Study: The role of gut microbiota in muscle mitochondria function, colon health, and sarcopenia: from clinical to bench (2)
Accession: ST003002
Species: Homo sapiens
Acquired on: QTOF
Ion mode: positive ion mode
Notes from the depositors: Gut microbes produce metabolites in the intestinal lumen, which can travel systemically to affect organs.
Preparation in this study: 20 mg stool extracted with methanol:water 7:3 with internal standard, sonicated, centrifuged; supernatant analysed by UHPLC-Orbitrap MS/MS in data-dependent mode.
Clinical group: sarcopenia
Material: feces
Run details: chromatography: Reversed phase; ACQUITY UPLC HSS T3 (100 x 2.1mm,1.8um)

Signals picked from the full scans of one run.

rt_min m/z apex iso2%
2.26 125.107 7.1e2 -
2.26 150.077 5.5e2 -
2.26 299.124 3.2e2 -
2.27 333.181 5.4e2 -
2.27 246.009 5.3e2 -
2.27 98.962 4.9e2 -
2.27 190.050 4.3e2 -
2.27 206.044 4.1e2 -
2.27 158.937 3.8e2 -
2.27 158.019 2.8e2 -
2.28 128.107 1.3e3 -
2.28 115.955 3.3e2 -
2.28 114.092 2.9e2 -
2.28 107.086 2.9e2 -
2.28 227.091 2.3e2 -
2.29 253.091 1.1e3 -
2.29 336.190 7.5e2 -
2.29 199.083 7.3e2 -
2.29 178.108 6.6e2 -
2.29 128.070 6.2e2 -
2.29 200.090 4.0e2 -
2.29 160.096 3.4e2 -
2.29 259.176 4.2e2 -
2.29 521.204 4.0e2 -
2.29 259.201 3.3e2 -
2.29 270.154 3.2e2 -
2.29 107.967 3.2e2 -
2.30 253.127 9.1e2 -
2.30 170.081 4.3e2 -
2.31 105.070 7.6e2 -
2.31 150.055 7.0e2 -
2.31 230.097 4.8e2 -
2.31 132.047 4.5e2 -
2.31 137.060 3.0e2 -
2.32 192.068 9.3e2 -
2.32 223.093 5.1e2 -
2.32 214.051 4.9e2 -
2.32 303.155 4.7e2 -
2.32 216.102 4.7e2 -
2.33 233.128 5.5e2 -
